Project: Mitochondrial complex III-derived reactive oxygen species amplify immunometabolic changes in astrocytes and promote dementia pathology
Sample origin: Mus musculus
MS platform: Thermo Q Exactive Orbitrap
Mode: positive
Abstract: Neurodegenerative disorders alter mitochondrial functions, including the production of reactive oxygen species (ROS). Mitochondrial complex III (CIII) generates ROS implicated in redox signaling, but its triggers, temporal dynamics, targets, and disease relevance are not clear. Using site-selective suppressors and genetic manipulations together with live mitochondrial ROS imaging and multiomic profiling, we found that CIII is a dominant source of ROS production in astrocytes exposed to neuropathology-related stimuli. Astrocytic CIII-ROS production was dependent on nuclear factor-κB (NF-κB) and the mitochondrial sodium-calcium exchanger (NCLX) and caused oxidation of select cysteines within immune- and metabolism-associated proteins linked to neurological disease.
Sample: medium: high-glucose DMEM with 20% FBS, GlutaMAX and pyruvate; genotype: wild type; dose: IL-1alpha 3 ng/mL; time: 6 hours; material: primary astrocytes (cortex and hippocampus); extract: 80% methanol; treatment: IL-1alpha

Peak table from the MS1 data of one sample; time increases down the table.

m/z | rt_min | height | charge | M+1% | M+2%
246.134 | 0.95 | 7.4e4 | - | - | -
273.145 | 0.95 | 7.3e4 | - | - | -
260.125 | 0.95 | 7.2e4 | - | - | -
124.050 | 0.95 | 7.2e4 | - | - | -
150.066 | 0.95 | 7.2e4 | - | - | -
261.145 | 0.95 | 7.1e4 | - | - | -
221.114 | 0.95 | 6.9e4 | - | - | -
249.145 | 0.95 | 6.9e4 | - | - | -
238.129 | 0.95 | 6.9e4 | - | - | -
121.076 | 0.95 | 6.9e4 | - | - | -
162.102 | 0.95 | 6.8e4 | - | - | -
248.114 | 0.95 | 6.8e4 | - | - | -
235.118 | 0.95 | 6.8e4 | - | - | -
262.129 | 0.95 | 6.8e4 | - | - | -
255.134 | 0.95 | 6.7e4 | - | - | -
277.140 | 0.95 | 6.6e4 | - | - | -
274.140 | 0.95 | 6.5e4 | - | - | -
270.145 | 0.95 | 6.5e4 | - | - | -
191.129 | 0.95 | 6.5e4 | - | - | -
182.103 | 0.95 | 6.5e4 | - | - | -
241.119 | 0.95 | 6.3e4 | - | - | -
219.135 | 0.95 | 6.3e4 | - | - | -
286.140 | 0.95 | 6.2e4 | - | - | -
177.077 | 0.95 | 6.2e4 | - | - | -
219.124 | 0.95 | 6.2e4 | - | - | -
222.098 | 0.95 | 6.1e4 | - | - | -
263.124 | 0.95 | 5.7e4 | - | - | -
194.092 | 0.95 | 5.6e4 | - | - | -
244.130 | 0.95 | 5.6e4 | - | - | -
181.072 | 0.95 | 5.6e4 | - | - | -
208.108 | 0.95 | 5.5e4 | - | - | -
206.140 | 0.95 | 5.3e4 | - | - | -
244.119 | 0.95 | 5.2e4 | - | - | -
275.124 | 0.95 | 5.2e4 | - | - | -
198.087 | 0.95 | 5.1e4 | - | - | -
180.076 | 0.95 | 5.1e4 | - | - | -
207.087 | 0.95 | 5.1e4 | - | - | -
271.129 | 0.95 | 5.0e4 | - | - | -
249.134 | 0.95 | 5.0e4 | - | - | -
173.082 | 0.95 | 4.7e4 | - | - | -
228.124 | 0.95 | 4.6e4 | - | - | -
289.140 | 0.95 | 4.6e4 | - | - | -
265.140 | 0.95 | 4.5e4 | - | - | -
221.139 | 0.95 | 4.5e4 | - | - | -
227.103 | 0.95 | 4.4e4 | - | - | -
150.077 | 0.95 | 4.4e4 | - | - | -
192.113 | 0.95 | 4.4e4 | - | - | -
258.145 | 0.95 | 4.3e4 | - | - | -
201.113 | 0.95 | 4.2e4 | - | - | -
268.130 | 0.95 | 4.2e4 | - | - | -
203.092 | 0.95 | 4.1e4 | - | - | -
251.124 | 0.95 | 4.1e4 | - | - | -
258.134 | 0.95 | 3.8e4 | - | - | -
226.129 | 0.95 | 3.8e4 | - | - | -
190.097 | 0.95 | 3.8e4 | - | - | -
139.061 | 0.98 | 4.1e4 | - | - | -
197.000 | 1.30 | 1.3e5 | - | - | -
151.098 | 1.32 | 4.3e5 | - | - | -
115.086 | 1.32 | 3.9e5 | - | - | -
110.071 | 1.32 | 3.8e5 | - | - | -
102.066 | 1.32 | 3.4e5 | - | - | -
113.071 | 1.32 | 2.8e5 | - | - | -
217.119 | 1.32 | 2.8e5 | - | - | -
139.098 | 1.32 | 2.7e5 | - | - | -
145.097 | 1.32 | 2.6e5 | - | - | -
131.081 | 1.32 | 2.6e5 | - | - | -
126.066 | 1.32 | 2.5e5 | - | - | -
130.097 | 1.32 | 2.4e5 | - | - | -
155.092 | 1.32 | 2.3e5 | - | - | -
116.082 | 1.32 | 2.3e5 | - | - | -
219.098 | 1.32 | 2.2e5 | - | - | -
181.108 | 1.32 | 2.0e5 | - | - | -
220.119 | 1.32 | 2.0e5 | - | - | -
178.108 | 1.32 | 2.0e5 | - | - | -
170.092 | 1.32 | 2.0e5 | - | - | -
169.108 | 1.32 | 1.9e5 | - | - | -
128.082 | 1.32 | 1.8e5 | - | - | -
194.103 | 1.32 | 1.8e5 | - | - | -
168.113 | 1.32 | 1.7e5 | - | - | -
141.077 | 1.32 | 1.7e5 | - | - | -
208.119 | 1.32 | 1.7e5 | - | - | -
156.077 | 1.32 | 1.7e5 | - | - | -
206.103 | 1.32 | 1.6e5 | - | - | -
177.113 | 1.32 | 1.6e5 | - | - | -
87.091 | 1.32 | 1.5e5 | - | - | -
192.124 | 1.32 | 1.5e5 | - | - | -
166.108 | 1.32 | 1.5e5 | - | - | -
84.055 | 1.32 | 1.3e5 | - | - | -
87.055 | 1.32 | 1.2e5 | - | - | -
100.087 | 1.32 | 1.2e5 | - | - | -
144.113 | 1.32 | 1.2e5 | - | - | -
157.097 | 1.32 | 1.1e5 | - | - | -
100.050 | 1.32 | 1.1e5 | - | - | -
89.071 | 1.32 | 1.1e5 | - | - | -
108.055 | 1.32 | 1.1e5 | - | - | -
209.103 | 1.32 | 1.1e5 | - | - | -
129.102 | 1.32 | 1.1e5 | - | - | -
99.091 | 1.32 | 1.1e5 | - | - | -
204.124 | 1.32 | 1.1e5 | - | - | -
183.124 | 1.32 | 1.1e5 | - | - | -
195.123 | 1.32 | 1.0e5 | - | - | -
114.102 | 1.32 | 1.0e5 | - | - | -
117.066 | 1.32 | 1.0e5 | - | - | -
216.124 | 1.32 | 1.0e5 | - | - | -
158.092 | 1.32 | 9.9e4 | - | - | -
178.097 | 1.32 | 9.5e4 | - | - | -
113.082 | 1.32 | 9.5e4 | - | - | -
109.076 | 1.32 | 9.4e4 | - | - | -
218.103 | 1.32 | 9.4e4 | - | - | -
233.114 | 1.32 | 9.3e4 | - | - | -
247.130 | 1.32 | 9.2e4 | - | - | -
234.134 | 1.32 | 8.2e4 | - | - | -
203.103 | 1.32 | 8.2e4 | - | - | -
183.087 | 1.32 | 8.1e4 | - | - | -
180.088 | 1.32 | 8.1e4 | - | - | -
235.130 | 1.32 | 8.0e4 | - | - | -
172.108 | 1.32 | 7.8e4 | - | - | -
236.114 | 1.32 | 7.6e4 | - | - | -
180.113 | 1.32 | 7.5e4 | - | - | -
144.076 | 1.32 | 7.4e4 | - | - | -
156.113 | 1.32 | 7.3e4 | - | - | -
182.103 | 1.32 | 7.2e4 | - | - | -
231.135 | 1.32 | 7.1e4 | - | - | -
141.102 | 1.32 | 7.1e4 | - | - | -
229.119 | 1.32 | 7.0e4 | - | - | -
205.119 | 1.32 | 6.9e4 | - | - | -
250.129 | 1.32 | 6.8e4 | - | - | -
192.088 | 1.32 | 6.7e4 | - | - | -
152.093 | 1.32 | 6.6e4 | - | - | -
224.114 | 1.32 | 6.6e4 | - | - | -
245.114 | 1.32 | 6.6e4 | - | - | -
221.114 | 1.32 | 6.4e4 | - | - | -
256.130 | 1.32 | 6.2e4 | - | - | -
99.066 | 1.32 | 6.0e4 | - | - | -
261.145 | 1.32 | 5.8e4 | - | - | -
222.098 | 1.32 | 5.7e4 | - | - | -
243.135 | 1.32 | 5.6e4 | - | - | -
210.134 | 1.32 | 5.5e4 | - | - | -
219.123 | 1.32 | 5.5e4 | - | - | -
262.129 | 1.32 | 5.5e4 | - | - | -
238.129 | 1.32 | 5.4e4 | - | - | -
241.119 | 1.32 | 5.1e4 | - | - | -
248.114 | 1.32 | 5.1e4 | - | - | -
171.087 | 1.32 | 5.0e4 | - | - | -
206.140 | 1.32 | 4.9e4 | - | - | -
140.118 | 1.32 | 4.9e4 | - | - | -
225.134 | 1.32 | 4.7e4 | - | - | -
277.140 | 1.32 | 4.5e4 | - | - | -
127.061 | 1.32 | 4.4e4 | - | - | -
218.139 | 1.32 | 4.4e4 | - | - | -
179.129 | 1.32 | 4.4e4 | - | - | -
245.150 | 1.32 | 4.3e4 | - | - | -
182.128 | 1.32 | 4.2e4 | - | - | -
230.103 | 1.32 | 4.0e4 | - | - | -
191.104 | 1.32 | 3.8e4 | - | - | -
258.145 | 1.32 | 3.7e4 | - | - | -
236.150 | 1.32 | 3.7e4 | - | - | -
186.123 | 1.32 | 3.6e4 | - | - | -
222.134 | 1.34 | 1.1e5 | - | - | -
196.119 | 1.34 | 9.7e4 | - | - | -
211.118 | 1.34 | 9.0e4 | - | - | -
259.129 | 1.34 | 8.8e4 | - | - | -
127.098 | 1.34 | 6.3e4 | - | - | -
198.123 | 1.34 | 6.0e4 | - | - | -
185.103 | 1.34 | 5.7e4 | - | - | -
273.145 | 1.34 | 5.6e4 | - | - | -
180.124 | 1.34 | 5.1e4 | - | - | -
212.114 | 1.34 | 4.9e4 | - | - | -
159.076 | 1.50 | 6.5e4 | - | - | -
151.098 | 1.55 | 3.8e5 | - | - | -
163.098 | 1.55 | 3.0e5 | - | - | -
217.119 | 1.55 | 2.9e5 | - | - | -
154.097 | 1.55 | 2.9e5 | - | - | -
219.098 | 1.55 | 2.8e5 | - | - | -
220.119 | 1.55 | 2.2e5 | - | - | -
178.108 | 1.55 | 2.1e5 | - | - | -
155.092 | 1.55 | 2.0e5 | - | - | -
193.108 | 1.55 | 2.0e5 | - | - | -
139.098 | 1.55 | 2.0e5 | - | - | -
164.093 | 1.55 | 2.0e5 | - | - | -
175.097 | 1.55 | 1.9e5 | - | - | -
167.092 | 1.55 | 1.9e5 | - | - | -
181.108 | 1.55 | 1.9e5 | - | - | -
202.108 | 1.55 | 1.9e5 | - | - | -
208.119 | 1.55 | 1.7e5 | - | - | -
194.103 | 1.55 | 1.7e5 | - | - | -
150.102 | 1.55 | 1.7e5 | - | - | -
190.108 | 1.55 | 1.7e5 | - | - | -
206.103 | 1.55 | 1.6e5 | - | - | -
169.108 | 1.55 | 1.6e5 | - | - | -
123.066 | 1.55 | 1.6e5 | - | - | -
170.092 | 1.55 | 1.5e5 | - | - | -
130.097 | 1.55 | 1.5e5 | - | - | -
126.102 | 1.55 | 1.4e5 | - | - | -
177.113 | 1.55 | 1.4e5 | - | - | -
205.108 | 1.55 | 1.3e5 | - | - | -
209.103 | 1.55 | 1.2e5 | - | - | -
204.124 | 1.55 | 1.2e5 | - | - | -
192.124 | 1.55 | 1.2e5 | - | - | -
232.119 | 1.55 | 1.1e5 | - | - | -
166.108 | 1.55 | 1.1e5 | - | - | -
182.092 | 1.55 | 1.1e5 | - | - | -
216.124 | 1.55 | 1.1e5 | - | - | -
116.082 | 1.55 | 1.1e5 | - | - | -
176.093 | 1.55 | 1.1e5 | - | - | -
197.103 | 1.55 | 1.0e5 | - | - | -
183.124 | 1.55 | 9.8e4 | - | - | -
188.093 | 1.55 | 9.6e4 | - | - | -
234.134 | 1.55 | 9.5e4 | - | - | -
218.103 | 1.55 | 9.2e4 | - | - | -
199.119 | 1.55 | 8.9e4 | - | - | -
158.092 | 1.55 | 8.5e4 | - | - | -
187.097 | 1.55 | 8.5e4 | - | - | -
153.113 | 1.55 | 8.3e4 | - | - | -
259.130 | 1.55 | 8.3e4 | - | - | -
223.118 | 1.55 | 7.7e4 | - | - | -
211.119 | 1.55 | 7.6e4 | - | - | -
236.114 | 1.55 | 7.4e4 | - | - | -
144.113 | 1.55 | 7.0e4 | - | - | -
196.119 | 1.55 | 6.8e4 | - | - | -
196.108 | 1.55 | 6.4e4 | - | - | -
152.093 | 1.55 | 6.1e4 | - | - | -
214.108 | 1.55 | 5.8e4 | - | - | -
113.082 | 1.55 | 5.5e4 | - | - | -
230.103 | 1.55 | 4.4e4 | - | - | -
128.953 | 1.59 | 1.4e5 | - | - | -
569.363 | 1.70 | 1.5e5 | 1 | 36 | -
361.273 | 1.70 | 1.5e5 | - | - | -
708.510 | 1.70 | 1.5e5 | 1 | 53 | -
864.571 | 1.70 | 7.3e4 | - | - | -
934.638 | 1.72 | 3.2e5 | 1 | 62 | 24
682.485 | 1.72 | 2.2e5 | - | - | -
758.220 | 1.72 | 1.6e5 | 1 | 62 | -
565.432 | 1.72 | 1.3e5 | - | - | -
660.554 | 1.72 | 1.3e5 | - | - | -
862.557 | 1.72 | 1.2e5 | 1 | 69 | -
860.542 | 1.72 | 8.4e4 | - | - | -
814.556 | 1.72 | 8.3e4 | - | - | -
339.288 | 1.72 | 7.9e4 | - | - | -
387.289 | 1.72 | 7.0e4 | - | - | -
150.026 | 1.72 | 5.5e4 | - | - | -
772.521 | 1.72 | 5.1e4 | - | - | -
84.057 | 1.74 | 8.0e4 | - | - | -
828.548 | 1.76 | 1.1e5 | - | - | -
526.430 | 1.76 | 9.6e4 | - | - | -
950.633 | 1.76 | 8.9e4 | 1 | 73 | -
385.273 | 1.76 | 8.3e4 | - | - | -
880.582 | 1.76 | 8.0e4 | 1 | 46 | -
888.570 | 1.76 | 7.8e4 | - | - | -
575.443 | 1.76 | 7.4e4 | - | - | -
554.175 | 1.76 | 5.8e4 | - | - | -
226.180 | 1.76 | 5.6e4 | - | - | -
140.010 | 1.76 | 5.6e4 | - | - | -
517.391 | 1.76 | 5.1e4 | - | - | -
113.132 | 1.76 | 4.9e4 | - | - | -
84.730 | 1.76 | 4.4e4 | - | - | -
190.049 | 1.78 | 4.1e5 | - | - | -
492.323 | 1.78 | 3.9e5 | 1 | 39 | -
564.428 | 1.78 | 3.7e5 | - | - | -
449.336 | 1.78 | 3.2e5 | 1 | 29 | -
822.597 | 1.78 | 2.9e5 | 1 | 60 | -
776.554 | 1.78 | 2.7e5 | 1 | 52 | -
860.612 | 1.78 | 2.6e5 | 1 | 51 | -
790.571 | 1.78 | 2.6e5 | 1 | 53 | -
436.341 | 1.78 | 2.4e5 | 1 | 32 | -
818.603 | 1.78 | 2.4e5 | 1 | 64 | -
534.406 | 1.78 | 1.9e5 | - | - | -
279.158 | 1.78 | 1.9e5 | - | - | -
475.296 | 1.78 | 1.9e5 | 1 | 21 | -
662.570 | 1.78 | 1.7e5 | 1 | 44 | -
884.613 | 1.78 | 1.5e5 | 1 | 43 | -
822.634 | 1.78 | 1.4e5 | - | - | -
115.123 | 1.78 | 1.3e5 | - | - | -
438.378 | 1.78 | 1.3e5 | - | - | -
738.506 | 1.78 | 1.3e5 | - | - | -
184.073 | 1.78 | 1.2e5 | - | - | -
674.461 | 1.78 | 1.2e5 | 1 | 63 | -
702.504 | 1.78 | 1.1e5 | 1 | 45 | -
723.511 | 1.78 | 1.1e5 | - | - | -
448.362 | 1.78 | 1.1e5 | - | - | -
547.402 | 1.78 | 1.1e5 | - | - | -
89.728 | 1.78 | 1.0e5 | - | - | -
239.138 | 1.78 | 1.0e5 | - | - | -
459.386 | 1.78 | 9.8e4 | - | - | -
464.372 | 1.78 | 9.8e4 | - | - | -
800.577 | 1.78 | 9.5e4 | - | - | -
760.219 | 1.78 | 9.5e4 | - | - | -
482.405 | 1.78 | 9.1e4 | - | - | -
468.389 | 1.78 | 8.9e4 | - | - | -
604.496 | 1.78 | 8.5e4 | - | - | -
861.544 | 1.78 | 7.7e4 | - | - | -
87.510 | 1.78 | 7.7e4 | - | - | -
536.165 | 1.78 | 7.3e4 | - | - | -
816.586 | 1.78 | 7.2e4 | - | - | -
661.558 | 1.78 | 7.1e4 | - | - | -
167.033 | 1.78 | 6.1e4 | - | - | -
87.397 | 1.78 | 6.1e4 | - | - | -
90.063 | 1.78 | 4.6e4 | - | - | -
748.525 | 1.80 | 4.2e5 | 1 | 45 | -
774.597 | 1.80 | 3.9e5 | 1 | 56 | -
812.544 | 1.80 | 3.8e5 | 1 | 38 | -
838.558 | 1.80 | 3.3e5 | 1 | 56 | -
84.619 | 1.80 | 3.2e5 | - | - | -
742.536 | 1.80 | 3.2e5 | 1 | 38 | -
904.588 | 1.80 | 3.1e5 | 1 | 67 | -
778.572 | 1.80 | 3.0e5 | 1 | 40 | -
84.506 | 1.80 | 2.9e5 | - | - | -
744.588 | 1.80 | 2.9e5 | 1 | 58 | -
89.953 | 1.80 | 2.8e5 | - | - | -
90.065 | 1.80 | 2.7e5 | - | - | -
87.062 | 1.80 | 2.7e5 | - | - | -
746.603 | 1.80 | 2.7e5 | 1 | 51 | -
854.567 | 1.80 | 2.7e5 | 1 | 75 | -
84.284 | 1.80 | 2.6e5 | - | - | -
820.618 | 1.80 | 2.6e5 | 1 | 50 | -
718.572 | 1.80 | 2.4e5 | 1 | 58 | -
820.582 | 1.80 | 2.4e5 | 1 | 52 | -
840.571 | 1.80 | 2.3e5 | 1 | 47 | -
678.505 | 1.80 | 2.3e5 | - | - | -
81.505 | 1.80 | 2.2e5 | - | - | -
902.573 | 1.80 | 2.2e5 | 1 | 67 | -
86.949 | 1.80 | 2.2e5 | - | - | -
89.840 | 1.80 | 2.1e5 | - | - | -
89.617 | 1.80 | 2.1e5 | - | - | -
81.392 | 1.80 | 2.0e5 | - | - | -
716.556 | 1.80 | 2.0e5 | 1 | 47 | -
824.613 | 1.80 | 1.9e5 | - | - | -
764.556 | 1.80 | 1.9e5 | - | - | -
692.522 | 1.80 | 1.9e5 | - | - | -
654.331 | 1.80 | 1.7e5 | 1 | 37 | -
882.599 | 1.80 | 1.7e5 | 1 | 54 | -
694.536 | 1.80 | 1.7e5 | 1 | 43 | -
866.635 | 1.80 | 1.6e5 | - | - | -
876.557 | 1.80 | 1.5e5 | 1 | 50 | 24
90.177 | 1.80 | 1.4e5 | - | - | -
752.520 | 1.80 | 1.4e5 | 1 | 47 | -
87.399 | 1.80 | 1.4e5 | - | - | -
413.265 | 1.80 | 1.3e5 | - | - | -
81.617 | 1.80 | 1.3e5 | - | - | -
802.534 | 1.80 | 1.3e5 | - | - | -
627.533 | 1.80 | 1.3e5 | 1 | 52 | -
684.202 | 1.80 | 1.3e5 | 1 | 69 | 48
842.584 | 1.80 | 1.3e5 | - | - | -
818.566 | 1.80 | 1.2e5 | 1 | 30 | -
86.727 | 1.80 | 1.2e5 | - | - | -
84.618 | 1.80 | 1.2e5 | - | - | -
740.556 | 1.80 | 1.2e5 | 1 | 34 | -
84.395 | 1.80 | 1.2e5 | - | - | -
81.169 | 1.80 | 1.1e5 | - | - | -
738.542 | 1.80 | 1.1e5 | - | - | -
89.951 | 1.80 | 1.1e5 | - | - | -
570.456 | 1.80 | 1.1e5 | - | - | -
87.061 | 1.80 | 1.0e5 | - | - | -
394.352 | 1.80 | 1.0e5 | - | - | -
78.503 | 1.80 | 1.0e5 | - | - | -
84.283 | 1.80 | 9.6e4 | - | - | -
680.521 | 1.80 | 9.5e4 | - | - | -
840.618 | 1.80 | 9.5e4 | - | - | -
886.555 | 1.80 | 9.4e4 | - | - | -
89.616 | 1.80 | 9.3e4 | - | - | -
92.732 | 1.80 | 9.2e4 | - | - | -
726.504 | 1.80 | 9.1e4 | - | - | -
614.483 | 1.80 | 8.7e4 | - | - | -
81.504 | 1.80 | 8.7e4 | - | - | -
742.570 | 1.80 | 8.4e4 | - | - | -
86.726 | 1.80 | 5.7e4 | - | - | -
92.507 | 1.80 | 5.6e4 | - | - | -
81.616 | 1.80 | 5.5e4 | - | - | -
885.545 | 1.80 | 4.2e4 | - | - | -
78.279 | 1.80 | 3.9e4 | - | - | -
87.173 | 1.80 | 3.9e4 | - | - | -
92.956 | 1.80 | 3.8e4 | - | - | -
716.521 | 1.82 | 1.7e5 | - | - | -
887.561 | 1.82 | 9.4e4 | - | - | -
736.542 | 1.82 | 7.4e4 | - | - | -
78.173 | 1.82 | 5.2e4 | - | - | -
85.393 | 1.82 | 3.7e4 | - | - | -
693.524 | 1.86 | 5.3e4 | - | - | -
818.636 | 1.88 | 1.0e5 | 1 | 39 | -
566.302 | 1.88 | 6.9e4 | - | - | -
625.518 | 1.88 | 6.4e4 | - | - | -
868.648 | 1.88 | 5.7e4 | - | - | -
341.195 | 1.90 | 4.1e5 | 1 | 26 | -
731.605 | 1.90 | 4.1e5 | 1 | 47 | -
729.589 | 1.90 | 3.7e5 | 1 | 48 | -
397.258 | 1.90 | 3.6e5 | 1 | 22 | -
689.558 | 1.90 | 2.6e5 | 1 | 32 | -
813.680 | 1.90 | 1.9e5 | 1 | 43 | -
387.192 | 1.90 | 1.4e5 | - | - | -
486.345 | 1.90 | 1.0e5 | - | - | -
78.173 | 1.90 | 1.0e5 | - | - | -
460.268 | 1.90 | 9.9e4 | - | - | -
442.337 | 1.90 | 9.0e4 | - | - | -
199.180 | 1.90 | 8.8e4 | - | - | -
485.357 | 1.90 | 8.8e4 | - | - | -
445.245 | 1.90 | 8.7e4 | - | - | -
323.185 | 1.90 | 8.6e4 | - | - | -
326.305 | 1.90 | 8.0e4 | - | - | -
673.526 | 1.90 | 7.6e4 | - | - | -
228.195 | 1.90 | 7.5e4 | - | - | -
